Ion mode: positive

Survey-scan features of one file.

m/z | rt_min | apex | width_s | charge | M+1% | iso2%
113.968 | 0.23 | 4.1e1 | 15 | - | - | -
113.969 | 0.42 | 4.6e1 | 5 | - | - | -
158.965 | 0.45 | 7.0e1 | 16 | - | - | -
113.966 | 0.54 | 3.8e1 | 8 | - | - | -
113.969 | 0.63 | 4.8e1 | 6 | - | - | -
640.896 | 0.70 | 1.2e2 | 4 | - | - | -
224.996 | 0.70 | 1.2e2 | 3 | - | - | -
641.883 | 0.70 | 8.5e1 | 2 | - | - | -
112.972 | 0.70 | 8.1e1 | 4 | - | - | -
639.903 | 0.70 | 7.7e1 | 3 | - | - | -
669.848 | 0.70 | 6.5e1 | 3 | - | - | -
383.939 | 0.70 | 4.9e1 | 2 | - | - | -
256.948 | 0.70 | 4.7e1 | 3 | - | - | -
410.936 | 0.70 | 4.3e1 | 3 | - | - | -
110.004 | 0.71 | 7.4e2 | 2 | - | - | -
223.994 | 0.71 | 3.0e2 | 3 | - | - | -
140.965 | 0.71 | 2.6e2 | 5 | - | - | -
112.009 | 0.71 | 2.3e2 | 5 | - | - | -
111.013 | 0.71 | 2.3e2 | 4 | - | - | -
254.948 | 0.71 | 2.1e2 | 3 | - | - | -
182.968 | 0.71 | 2.0e2 | 5 | - | - | -
200.978 | 0.71 | 1.8e2 | 3 | - | - | -
213.921 | 0.71 | 1.6e2 | 4 | - | - | -
225.993 | 0.71 | 1.3e2 | 3 | - | - | -
671.849 | 0.71 | 9.5e1 | 3 | - | - | -
268.957 | 0.71 | 8.2e1 | 4 | - | - | -
184.966 | 0.71 | 6.9e1 | 4 | - | - | -
231.930 | 0.71 | 6.8e1 | 4 | - | - | -
670.848 | 0.71 | 6.6e1 | 3 | - | - | -
183.967 | 0.71 | 6.4e1 | 4 | - | - | -
414.895 | 0.71 | 5.8e1 | 4 | - | - | -
129.034 | 0.71 | 5.4e1 | 3 | - | - | -
524.918 | 0.71 | 4.1e1 | 3 | - | - | -
128.024 | 0.72 | 1.2e2 | 5 | - | - | -
151.039 | 0.72 | 1.1e2 | 4 | 1 | 20 | -
114.991 | 0.72 | 8.2e1 | 4 | - | - | -
382.938 | 0.72 | 6.8e1 | 3 | - | - | -
202.977 | 0.72 | 5.3e1 | 4 | - | - | -
100.029 | 0.72 | 3.8e1 | 4 | - | - | -
299.910 | 0.73 | 7.1e1 | 3 | - | - | -
244.876 | 0.73 | 3.9e1 | 4 | - | - | -
780.652 | 0.77 | 1.0e2 | 3 | - | - | -
510.792 | 0.77 | 7.9e1 | 4 | - | - | -
997.547 | 0.77 | 6.4e1 | 3 | - | - | -
526.766 | 0.78 | 3.8e2 | 3 | 1 | 9 | 46
442.805 | 0.78 | 2.7e2 | 3 | - | - | -
878.587 | 0.78 | 1.5e2 | 4 | - | - | -
694.691 | 0.78 | 1.4e2 | 3 | - | - | -
946.577 | 0.78 | 1.2e2 | 3 | 1 | 46 | 87
444.807 | 0.78 | 1.1e2 | 3 | - | - | -
190.916 | 0.78 | 1.0e2 | 3 | - | - | -
1032.544 | 0.78 | 9.4e1 | 3 | - | - | -
1123.495 | 0.78 | 5.2e1 | 4 | - | - | -
1336.419 | 0.78 | 3.8e1 | 3 | - | - | -
290.850 | 0.79 | 3.0e3 | 3 | - | - | -
542.738 | 0.79 | 1.2e3 | 3 | 1 | 8 | 57
458.777 | 0.79 | 9.9e2 | 3 | 1 | 8 | 48
292.853 | 0.79 | 9.5e2 | 3 | - | - | -
208.889 | 0.79 | 5.2e2 | 4 | - | - | -
274.881 | 0.79 | 2.7e2 | 3 | - | - | -
710.667 | 0.79 | 2.2e2 | 4 | - | - | -
374.815 | 0.79 | 2.0e2 | 3 | - | - | -
546.743 | 0.79 | 1.6e2 | 4 | - | - | -
294.852 | 0.79 | 1.3e2 | 2 | - | - | -
628.706 | 0.79 | 1.3e2 | 3 | - | - | -
1046.511 | 0.79 | 1.2e2 | 2 | 1 | 55 | -
1030.544 | 0.79 | 1.1e2 | 3 | - | - | -
358.844 | 0.79 | 9.7e1 | 3 | - | - | -
1116.501 | 0.79 | 9.6e1 | 3 | - | - | -
1122.472 | 0.79 | 7.8e1 | 3 | - | - | -
696.693 | 0.79 | 7.4e1 | 3 | - | - | -
1214.441 | 0.79 | 7.2e1 | 2 | - | - | -
868.590 | 0.79 | 6.9e1 | 3 | - | - | -
1038.516 | 0.79 | 6.5e1 | 3 | 1 | 99 | -
1118.497 | 0.79 | 6.5e1 | 3 | - | - | -
1049.503 | 0.79 | 6.3e1 | 2 | - | - | -
882.604 | 0.79 | 6.2e1 | 2 | - | - | -
966.551 | 0.79 | 6.1e1 | 2 | - | - | -
1034.532 | 0.79 | 5.5e1 | 4 | - | - | -
1218.444 | 0.79 | 5.3e1 | 2 | - | - | -
1126.468 | 0.79 | 5.1e1 | 2 | - | - | -
1369.392 | 0.79 | 4.2e1 | 2 | - | - | -
1249.443 | 0.79 | 4.0e1 | 3 | - | - | -
206.885 | 0.79 | 1.7e3 | 3 | - | - | -
122.925 | 0.79 | 9.8e2 | 4 | - | - | -
626.704 | 0.79 | 2.2e2 | 3 | - | - | -
124.928 | 0.79 | 2.0e2 | 3 | - | - | -
794.631 | 0.79 | 1.9e2 | 3 | - | - | -
964.553 | 0.79 | 1.7e2 | 3 | - | - | -
1130.490 | 0.79 | 8.5e1 | 3 | - | - | -
1050.502 | 0.79 | 8.5e1 | 4 | - | - | -
1073.514 | 0.79 | 3.8e1 | 2 | - | - | -
214.850 | 0.80 | 5.9e1 | 4 | - | - | -
208.976 | 0.81 | 1.1e3 | 2 | - | - | -
185.037 | 0.82 | 4.4e2 | 2 | - | - | -
212.853 | 0.82 | 2.8e2 | 3 | - | - | -
174.897 | 0.83 | 1.4e2 | 4 | - | - | -
310.832 | 0.83 | 1.2e2 | 3 | - | - | -
446.768 | 0.83 | 1.0e2 | 3 | - | - | -
133.065 | 0.83 | 7.4e1 | 3 | - | - | -
312.827 | 0.83 | 3.8e1 | 3 | - | - | -
104.107 | 0.84 | 3.7e2 | 5 | - | - | -
305.141 | 0.84 | 6.4e1 | 3 | - | - | -
258.115 | 0.85 | 7.5e1 | 3 | - | - | -
148.061 | 0.85 | 4.3e2 | 4 | 1 | 10 | -
130.051 | 0.85 | 3.3e2 | 4 | - | - | -
104.073 | 0.85 | 7.6e1 | 2 | - | - | -
102.058 | 0.85 | 7.4e1 | 4 | - | - | -
147.080 | 0.86 | 1.9e2 | 4 | - | - | -
219.032 | 0.87 | 1.5e2 | 3 | - | - | -
219.029 | 0.88 | 1.5e2 | 3 | - | - | -
455.126 | 0.89 | 2.1e2 | 2 | - | - | -
197.010 | 0.89 | 6.3e1 | 3 | - | - | -
138.056 | 0.90 | 2.8e2 | 3 | - | - | -
293.068 | 0.91 | 3.7e2 | 3 | - | - | -
263.022 | 0.92 | 4.7e2 | 6 | - | - | -
382.089 | 0.94 | 6.7e2 | 5 | - | - | -
543.142 | 0.94 | 6.0e2 | 3 | 1 | 20 | -
383.090 | 0.94 | 4.8e2 | 4 | - | - | -
325.118 | 0.94 | 3.9e2 | 3 | - | - | -
723.210 | 0.94 | 3.1e2 | 3 | - | - | -
365.113 | 0.94 | 3.0e2 | 4 | - | - | -
127.042 | 0.94 | 2.0e2 | 3 | - | - | -
523.193 | 0.94 | 8.2e1 | 2 | - | - | -
558.093 | 0.94 | 7.5e1 | 3 | - | - | -
1407.444 | 0.94 | 7.4e1 | 2 | - | - | -
783.227 | 0.94 | 7.3e1 | 2 | - | - | -
335.073 | 0.95 | 2.7e2 | 3 | - | - | -
145.054 | 0.95 | 1.2e2 | 2 | - | - | -
277.117 | 0.95 | 1.1e2 | 3 | - | - | -
576.113 | 0.95 | 7.7e1 | 4 | - | - | -
349.079 | 0.95 | 7.7e1 | 2 | - | - | -
396.043 | 0.95 | 7.1e1 | 5 | - | - | -
541.152 | 0.95 | 6.4e1 | 3 | - | - | -
667.179 | 0.95 | 4.9e1 | 2 | - | - | -
276.124 | 0.96 | 2.6e2 | 3 | - | - | -
739.169 | 0.96 | 8.7e1 | 4 | 1 | 27 | -
275.998 | 0.96 | 5.8e1 | 4 | - | - | -
414.058 | 0.96 | 4.7e1 | 4 | - | - | -
837.143 | 0.96 | 4.2e1 | 5 | - | - | -
247.048 | 0.97 | 4.1e1 | 8 | - | - | -
517.014 | 0.98 | 6.3e1 | 4 | - | - | -
460.211 | 1.01 | 4.2e1 | 2 | - | - | -
118.089 | 1.01 | 7.2e1 | 5 | - | - | -
277.980 | 1.12 | 5.7e1 | 4 | - | - | -
276.125 | 1.17 | 4.2e1 | 3 | - | - | -
141.964 | 1.25 | 4.5e1 | 18 | - | - | -
381.082 | 1.27 | 5.3e1 | 5 | - | - | -
118.089 | 1.29 | 1.1e2 | 4 | - | - | -
348.076 | 1.30 | 5.3e2 | 3 | 1 | 15 | -
146.097 | 1.30 | 3.9e1 | 3 | - | - | -
185.012 | 1.34 | 9.8e1 | 6 | - | - | -
169.018 | 1.35 | 5.8e1 | 3 | - | - | -
150.063 | 1.42 | 8.9e1 | 7 | - | - | -
169.016 | 1.48 | 2.2e2 | 4 | 1 | 9 | -
242.994 | 1.48 | 1.3e2 | 4 | - | - | -
113.026 | 1.48 | 7.2e1 | 3 | - | - | -
222.066 | 1.48 | 6.9e1 | 4 | - | - | -
405.996 | 1.48 | 6.4e1 | 4 | - | - | -
143.038 | 1.48 | 6.1e1 | 4 | - | - | -
450.994 | 1.48 | 5.6e1 | 4 | - | - | -
141.020 | 1.48 | 5.3e1 | 4 | - | - | -
337.097 | 1.49 | 2.0e2 | 3 | 1 | 19 | -
437.985 | 1.49 | 1.7e2 | 3 | - | - | -
438.992 | 1.49 | 1.4e2 | 4 | 1 | 30 | -
449.983 | 1.49 | 7.2e1 | 4 | - | - | -
157.020 | 1.49 | 3.9e1 | 4 | - | - | -
393.991 | 1.50 | 2.4e2 | 3 | 1 | 15 | -
437.980 | 1.50 | 1.9e2 | 4 | - | - | -
139.006 | 1.50 | 1.8e2 | 4 | - | - | -
157.016 | 1.50 | 6.3e1 | 3 | - | - | -
111.010 | 1.50 | 5.3e1 | 3 | - | - | -
129.021 | 1.51 | 1.7e2 | 4 | - | - | -
322.092 | 1.51 | 4.7e1 | 5 | - | - | -
158.964 | 1.67 | 5.3e1 | 23 | - | - | -
123.047 | 1.69 | 1.7e2 | 8 | 1 | 12 | -
165.058 | 1.69 | 1.6e2 | 8 | - | - | -
322.092 | 1.71 | 3.8e1 | 8 | - | - | -
141.963 | 1.77 | 6.4e1 | 19 | - | - | -
322.091 | 1.81 | 1.1e2 | 4 | - | - | -
332.141 | 1.83 | 1.3e2 | 3 | - | - | -
330.066 | 1.83 | 5.5e1 | 6 | - | - | -
113.037 | 1.84 | 6.8e1 | 3 | - | - | -
136.079 | 1.87 | 1.4e2 | 3 | - | - | -
147.047 | 1.87 | 5.2e1 | 3 | - | - | -
182.082 | 1.88 | 4.4e2 | 3 | - | - | -
165.057 | 1.88 | 3.0e2 | 3 | - | - | -
307.086 | 1.88 | 1.8e2 | 4 | 2 | 31 | -
613.175 | 1.88 | 1.1e2 | 3 | 1 | 25 | -
123.047 | 1.88 | 6.4e1 | 3 | - | - | -
355.085 | 1.88 | 3.8e1 | 3 | - | - | -
346.062 | 1.89 | 1.2e2 | 3 | - | - | -
101.024 | 1.89 | 9.2e1 | 3 | - | - | -
348.076 | 1.95 | 1.7e2 | 3 | - | - | -
132.103 | 1.96 | 2.8e2 | 3 | - | - | -
268.103 | 1.98 | 1.0e3 | 2 | - | - | -
269.115 | 1.98 | 2.1e2 | 3 | - | - | -
136.062 | 1.98 | 1.7e2 | 4 | - | - | -
132.102 | 2.05 | 4.3e2 | 2 | - | - | -
152.060 | 2.05 | 8.0e1 | 3 | - | - | -
284.103 | 2.05 | 4.5e1 | 4 | - | - | -
141.960 | 2.09 | 4.8e1 | 4 | - | - | -
158.966 | 2.11 | 5.9e1 | 22 | - | - | -
113.966 | 2.11 | 4.5e1 | 12 | - | - | -
229.158 | 2.16 | 5.1e1 | 3 | - | - | -
141.966 | 2.29 | 4.6e1 | 10 | 1 | 9 | -
128.956 | 2.37 | 4.1e1 | 23 | - | - | -
141.961 | 2.44 | 4.4e1 | 15 | - | - | -
113.969 | 2.52 | 4.2e1 | 16 | - | - | -
166.085 | 2.55 | 6.7e2 | 3 | - | - | -
120.080 | 2.55 | 5.2e2 | 3 | 1 | 13 | -
167.094 | 2.55 | 9.2e1 | 4 | - | - | -
131.054 | 2.55 | 4.2e1 | 3 | - | - | -
220.124 | 2.71 | 1.7e2 | 3 | - | - | -
219.141 | 2.74 | 6.9e1 | 3 | - | - | -
474.185 | 2.92 | 1.7e2 | 3 | 1 | 25 | -
158.965 | 2.97 | 8.6e1 | 53 | - | - | -
501.139 | 3.05 | 6.1e1 | 3 | - | - | -
235.151 | 3.10 | 9.7e1 | 2 | - | - | -
158.967 | 3.10 | 8.4e1 | 4 | - | - | -
448.203 | 3.14 | 1.9e2 | 3 | 1 | 24 | -
188.072 | 3.20 | 4.1e2 | 3 | 1 | 15 | -
205.101 | 3.20 | 1.8e2 | 3 | - | - | -
130.971 | 3.30 | 4.1e1 | 5 | - | - | -
128.955 | 3.43 | 4.2e1 | 9 | - | - | -
611.175 | 3.50 | 5.3e1 | 3 | - | - | -
113.967 | 3.51 | 4.7e1 | 60 | - | - | -
581.154 | 3.60 | 2.8e3 | 3 | 1 | 30 | 8
580.149 | 3.61 | 4.7e1 | 4 | - | - | -
113.968 | 3.73 | 4.7e1 | 16 | - | - | -
128.957 | 3.74 | 4.2e1 | 11 | - | - | -
595.179 | 3.78 | 1.1e2 | 5 | - | - | -
582.161 | 3.80 | 9.1e2 | 4 | - | - | -
580.152 | 3.81 | 7.0e1 | 5 | - | - | -
584.167 | 3.81 | 6.2e1 | 6 | - | - | -
680.078 | 3.81 | 3.9e1 | 5 | - | - | -
581.154 | 3.86 | 3.1e3 | 3 | - | - | -
583.166 | 3.86 | 2.4e2 | 3 | - | - | -
563.146 | 3.86 | 7.2e1 | 4 | - | - | -
245.191 | 3.86 | 5.3e1 | 4 | - | - | -
634.070 | 3.86 | 5.0e1 | 3 | - | - | -
635.083 | 3.86 | 3.8e1 | 4 | - | - | -
565.159 | 3.88 | 2.8e3 | 3 | 1 | 31 | -
547.153 | 3.88 | 6.5e1 | 3 | - | - | -
664.079 | 3.92 | 1.1e2 | 4 | - | - | -
664.077 | 3.92 | 1.3e2 | 4 | - | - | -
449.116 | 3.92 | 1.2e2 | 4 | - | - | -
665.086 | 3.92 | 1.0e2 | 4 | 1 | 37 | -
643.161 | 3.92 | 9.7e1 | 4 | - | - | -
611.165 | 3.93 | 4.2e3 | 4 | 1 | 38 | 10
610.165 | 3.93 | 9.7e1 | 5 | - | - | -
609.154 | 3.93 | 5.7e1 | 3 | - | - | -
1274.252 | 3.93 | 4.7e1 | 3 | - | - | -
595.170 | 4.00 | 1.5e2 | 4 | - | - | -
565.160 | 4.06 | 2.3e3 | 4 | 1 | 30 | 8
339.066 | 4.08 | 1.7e3 | 3 | - | - | -
730.058 | 4.08 | 1.1e2 | 3 | 1 | 55 | -
340.080 | 4.08 | 3.8e2 | 3 | - | - | -
437.999 | 4.08 | 8.0e1 | 4 | - | - | -
434.026 | 4.08 | 6.8e1 | 3 | - | - | -
449.113 | 4.11 | 1.2e3 | 3 | 1 | 24 | 7
565.158 | 4.16 | 3.8e3 | 4 | 1 | 33 | 9
547.156 | 4.16 | 1.1e2 | 5 | - | - | -
130.970 | 4.16 | 4.2e1 | 43 | - | - | -
235.177 | 4.25 | 1.0e3 | 4 | - | - | -
236.187 | 4.25 | 3.1e2 | 3 | - | - | -
595.166 | 4.28 | 5.2e3 | 4 | - | - | -
596.179 | 4.28 | 1.8e3 | 4 | 1 | 25 | -
648.086 | 4.28 | 1.7e2 | 3 | 1 | 66 | 23
433.124 | 4.28 | 1.7e2 | 3 | - | - | -
617.154 | 4.28 | 4.8e1 | 4 | - | - | -
480.233 | 4.33 | 2.3e2 | 3 | - | - | -
128.957 | 4.34 | 3.8e1 | 8 | - | - | -
130.971 | 4.36 | 4.6e1 | 20 | - | - | -
757.207 | 4.38 | 2.6e3 | 3 | 1 | 36 | 11
565.162 | 4.38 | 8.2e1 | 3 | - | - | -
565.175 | 4.39 | 7.1e1 | 4 | - | - | -
625.179 | 4.41 | 5.4e3 | 3 | 1 | 32 | 8
787.219 | 4.41 | 1.8e3 | 3 | 1 | 38 | 13
482.247 | 4.41 | 1.5e2 | 4 | - | - | -
678.105 | 4.41 | 1.0e2 | 4 | - | - | -
463.132 | 4.41 | 8.2e1 | 4 | 1 | 21 | -
480.234 | 4.45 | 1.8e2 | 3 | - | - | -
595.185 | 4.46 | 5.6e1 | 3 | - | - | -
141.959 | 4.47 | 3.9e1 | 4 | - | - | -
128.955 | 4.48 | 4.4e1 | 57 | - | - | -
595.172 | 4.52 | 8.4e1 | 3 | - | - | -
653.152 | 4.52 | 6.0e1 | 4 | - | - | -
683.155 | 4.52 | 4.3e2 | 3 | 1 | 37 | -
130.968 | 4.53 | 5.4e1 | 38 | - | - | -
433.122 | 4.55 | 1.7e2 | 4 | - | - | -
757.212 | 4.57 | 6.0e1 | 4 | - | - | -
158.965 | 4.59 | 9.0e1 | 102 | - | - | -
787.221 | 4.59 | 4.7e1 | 4 | - | - | -
787.209 | 4.60 | 4.1e1 | 6 | - | - | -
339.080 | 4.63 | 1.4e2 | 4 | - | - | -
520.207 | 4.64 | 7.8e1 | 4 | - | - | -
503.199 | 4.65 | 3.2e2 | 4 | 1 | 25 | -
757.208 | 4.65 | 1.5e2 | 4 | 1 | 41 | -
311.134 | 4.65 | 8.5e1 | 3 | - | - | -
538.231 | 4.65 | 6.9e1 | 4 | - | - | -
593.160 | 4.65 | 4.9e1 | 4 | - | - | -
358.148 | 4.66 | 5.2e1 | 3 | - | - | -
323.134 | 4.66 | 4.8e1 | 3 | - | - | -
331.161 | 4.68 | 5.0e1 | 3 | - | - | -
141.967 | 4.70 | 4.4e1 | 7 | - | - | -
449.116 | 4.73 | 8.1e1 | 3 | - | - | -
339.075 | 4.74 | 5.4e1 | 4 | - | - | -
321.073 | 4.77 | 5.9e1 | 4 | - | - | -
801.234 | 4.85 | 2.6e3 | 3 | 1 | 41 | 13
130.970 | 4.85 | 5.3e1 | 3 | - | - | -
741.213 | 4.85 | 2.1e3 | 3 | 1 | 37 | 10
177.061 | 4.85 | 5.2e1 | 6 | - | - | -
771.225 | 4.86 | 4.7e3 | 4 | 1 | 35 | 10
331.087 | 4.86 | 2.2e2 | 3 | - | - | -
493.140 | 4.86 | 2.1e2 | 3 | 1 | 28 | -
825.146 | 4.86 | 6.6e1 | 4 | - | - | -
793.210 | 4.86 | 4.2e1 | 3 | - | - | -
824.143 | 4.87 | 5.7e1 | 5 | - | - | -
655.200 | 4.90 | 1.4e2 | 4 | - | - | -
515.157 | 4.95 | 1.0e2 | 4 | - | - | -
182.192 | 4.97 | 7.8e1 | 3 | - | - | -
639.200 | 5.03 | 5.6e2 | 3 | 1 | 31 | -
609.185 | 5.06 | 3.9e1 | 5 | - | - | -
577.166 | 5.09 | 2.0e2 | 4 | 1 | 27 | -
625.187 | 5.11 | 1.1e2 | 4 | - | - | -
741.212 | 5.12 | 2.3e2 | 4 | 1 | 43 | -
130.970 | 5.14 | 5.4e1 | 32 | - | - | -
771.225 | 5.16 | 1.8e2 | 4 | 1 | 43 | 13
353.093 | 5.23 | 1.5e2 | 8 | - | - | -
859.207 | 5.25 | 2.3e2 | 3 | - | - | -
985.274 | 5.29 | 2.0e2 | 3 | 1 | 53 | -
493.136 | 5.29 | 2.5e3 | 4 | 1 | 29 | -
829.195 | 5.29 | 5.8e1 | 4 | - | - | -
492.136 | 5.29 | 5.1e1 | 4 | - | - | -
592.068 | 5.30 | 3.8e1 | 4 | - | - | -
463.131 | 5.31 | 1.0e2 | 3 | - | - | -
588.093 | 5.31 | 4.4e1 | 4 | - | - | -
507.124 | 5.33 | 6.5e1 | 4 | - | - | -
128.953 | 5.39 | 4.3e1 | 5 | - | - | -
113.967 | 5.48 | 5.8e1 | 86 | - | - | -
832.243 | 5.50 | 5.5e1 | 5 | - | - | -
493.145 | 5.51 | 1.8e2 | 5 | 1 | 29 | -
719.226 | 5.52 | 2.4e2 | 4 | 1 | 34 | -
689.215 | 5.52 | 2.1e2 | 5 | - | - | -
720.227 | 5.52 | 8.0e1 | 6 | - | - | -
515.165 | 5.52 | 7.3e1 | 4 | - | - | -
754.266 | 5.53 | 4.2e1 | 3 | - | - | -
141.963 | 5.59 | 4.5e1 | 20 | - | - | -
128.956 | 5.61 | 4.9e1 | 42 | - | - | -
659.197 | 5.62 | 4.3e1 | 4 | - | - | -
801.235 | 5.66 | 1.2e2 | 2 | 1 | 40 | -
158.965 | 5.66 | 1.2e2 | 57 | - | - | -
689.221 | 5.71 | 2.1e2 | 4 | 1 | 41 | -
186.961 | 5.71 | 4.4e1 | 36 | - | - | -
411.044 | 5.77 | 1.4e2 | 5 | - | - | -
128.953 | 5.78 | 4.7e1 | 3 | - | - | -
141.962 | 5.78 | 4.1e1 | 12 | 1 | 15 | -
579.145 | 5.79 | 3.9e1 | 3 | - | - | -
557.180 | 5.82 | 8.4e1 | 5 | 1 | 34 | -
113.967 | 5.82 | 6.5e1 | 32 | - | - | -
128.952 | 5.85 | 4.3e1 | 6 | - | - | -
130.971 | 5.89 | 6.1e1 | 35 | - | - | -
186.963 | 6.00 | 4.5e1 | 12 | - | - | -
689.217 | 6.13 | 6.7e1 | 5 | - | - | -
113.969 | 6.18 | 5.7e1 | 5 | - | - | -
141.962 | 6.27 | 4.0e1 | 17 | - | - | -
186.966 | 6.29 | 4.4e1 | 4 | - | - | -
130.970 | 6.31 | 7.0e1 | 73 | - | - | -
141.964 | 6.33 | 4.4e1 | 8 | - | - | -
186.962 | 6.37 | 4.1e1 | 4 | - | - | -
801.233 | 6.38 | 4.1e1 | 3 | - | - | -
761.241 | 6.38 | 4.6e2 | 5 | 1 | 42 | 13
557.175 | 6.38 | 2.1e2 | 5 | 1 | 36 | 10
796.284 | 6.38 | 8.5e1 | 5 | 1 | 46 | -
873.185 | 6.39 | 5.0e1 | 4 | - | - | -
558.182 | 6.41 | 5.9e1 | 3 | - | - | -
111.021 | 6.49 | 8.1e1 | 85 | - | - | -
128.956 | 6.49 | 5.9e1 | 62 | - | - | -
186.962 | 6.50 | 4.5e1 | 6 | - | - | -
141.965 | 6.55 | 4.4e1 | 13 | - | - | -
141.964 | 6.87 | 4.5e1 | 9 | - | - | -
141.967 | 6.90 | 5.2e1 | 6 | - | - | -
128.955 | 6.99 | 7.1e1 | 42 | - | - | -
186.963 | 6.99 | 4.3e1 | 9 | - | - | -
141.963 | 7.02 | 4.0e1 | 11 | - | - | -
158.965 | 7.03 | 1.4e2 | 120 | 1 | 11 | -
331.089 | 7.06 | 1.4e2 | 4 | - | - | -
364.143 | 7.13 | 9.1e1 | 4 | 1 | 31 | -
710.378 | 7.13 | 4.9e1 | 4 | - | - | -
351.221 | 7.13 | 4.8e1 | 5 | - | - | -
195.147 | 7.13 | 3.8e1 | 6 | - | - | -
275.207 | 7.14 | 2.0e2 | 6 | - | - | -
293.217 | 7.14 | 1.2e2 | 6 | - | - | -
293.221 | 7.20 | 5.6e1 | 3 | - | - | -
527.164 | 7.29 | 4.3e1 | 8 | - | - | -
113.967 | 7.33 | 5.9e1 | 63 | - | - | -
130.972 | 7.37 | 6.1e1 | 5 | - | - | -
186.963 | 7.38 | 4.8e1 | 16 | - | - | -
141.962 | 7.42 | 4.6e1 | 4 | - | - | -
